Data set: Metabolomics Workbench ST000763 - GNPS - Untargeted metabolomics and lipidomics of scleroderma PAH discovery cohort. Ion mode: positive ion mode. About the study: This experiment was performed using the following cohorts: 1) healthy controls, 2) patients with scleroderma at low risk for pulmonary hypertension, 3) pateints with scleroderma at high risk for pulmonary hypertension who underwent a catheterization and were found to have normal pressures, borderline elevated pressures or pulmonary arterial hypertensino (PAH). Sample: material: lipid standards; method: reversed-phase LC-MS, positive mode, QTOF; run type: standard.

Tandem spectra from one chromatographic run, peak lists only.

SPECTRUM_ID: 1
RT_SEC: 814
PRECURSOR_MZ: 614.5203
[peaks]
100.1124 (0.163)
224.9538 (0.007)
252.9787 (0.024)
267.0027 (0.030)
281.0155 (0.109)
295.0307 (0.078)
309.0507 (0.023)
309.0772 (0.015)
549.3283 (0.069)
551.3096 (0.015)
563.3461 (0.152)
579.3719 (0.151)
597.3840 (0.048)
597.4532 (0.011)
614.5165 (1.000)

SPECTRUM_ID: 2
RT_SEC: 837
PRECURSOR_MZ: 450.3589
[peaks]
59.0645 (1.000)
60.0642 (0.119)
88.1162 (0.239)
365.0936 (0.097)
365.1118 (0.488)

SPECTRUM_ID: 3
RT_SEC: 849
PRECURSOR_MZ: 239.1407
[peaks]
80.9496 (1.000)
84.0859 (0.149)
105.0343 (0.083)
127.0492 (0.275)
128.0345 (0.491)
155.0486 (0.270)
155.0799 (0.203)
163.0735 (0.762)
180.9751 (0.365)
197.1152 (0.152)

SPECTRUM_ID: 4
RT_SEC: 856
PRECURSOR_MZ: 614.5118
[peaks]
100.1130 (0.206)
252.9833 (0.038)
267.0014 (0.044)
281.0169 (0.139)
295.0312 (0.035)
309.0475 (0.033)
489.0492 (0.022)
549.3250 (0.008)
551.3116 (0.008)
563.3120 (0.008)
563.3484 (0.136)
579.3798 (0.165)
597.3865 (0.079)
597.4422 (0.033)
614.5173 (1.000)

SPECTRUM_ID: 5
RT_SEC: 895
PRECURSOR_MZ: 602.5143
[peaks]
88.0778 (0.067)
88.1134 (0.336)
525.2050 (0.015)
525.2212 (0.011)
602.5095 (1.000)

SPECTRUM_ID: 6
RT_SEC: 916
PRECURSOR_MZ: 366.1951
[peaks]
88.1130 (0.324)
201.0462 (0.082)
279.0949 (1.000)
314.9266 (0.061)
331.9529 (0.042)
366.2003 (0.242)

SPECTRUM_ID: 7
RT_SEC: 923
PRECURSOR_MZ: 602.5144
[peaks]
88.0760 (0.085)
88.1136 (0.319)
525.2245 (0.048)
555.2532 (0.021)
602.5074 (1.000)

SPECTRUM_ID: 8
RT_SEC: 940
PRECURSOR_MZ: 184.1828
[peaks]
59.0658 (0.030)
83.0016 (0.036)
84.0872 (0.018)
101.1081 (0.356)
184.1820 (1.000)

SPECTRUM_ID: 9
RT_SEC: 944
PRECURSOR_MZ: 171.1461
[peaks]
72.0469 (0.132)
84.0830 (0.048)
88.0763 (0.049)
104.9921 (0.066)
128.9569 (0.118)
129.1028 (0.059)
153.0915 (0.016)
171.1500 (1.000)

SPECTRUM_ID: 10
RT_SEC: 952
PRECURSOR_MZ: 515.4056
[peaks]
88.1119 (0.092)
143.0167 (0.169)
329.2137 (0.237)
345.0635 (0.081)
437.2121 (0.593)
455.2263 (1.000)
515.4102 (0.742)

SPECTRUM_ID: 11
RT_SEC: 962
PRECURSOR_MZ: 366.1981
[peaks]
88.1134 (0.327)
201.0466 (0.135)
262.0020 (0.067)
263.0198 (0.123)
279.0927 (1.000)
314.9288 (0.045)
331.9552 (0.133)
366.2025 (0.315)

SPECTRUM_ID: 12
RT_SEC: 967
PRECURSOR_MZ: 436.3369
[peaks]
88.1127 (0.040)
149.0238 (0.241)
169.9069 (0.073)
205.0100 (0.081)
213.9335 (0.093)
256.9640 (0.068)
263.0532 (0.148)
271.9790 (0.557)
315.9336 (0.025)
348.0386 (0.184)
391.2715 (0.028)
391.2932 (0.195)
419.3222 (0.029)
436.3428 (1.000)
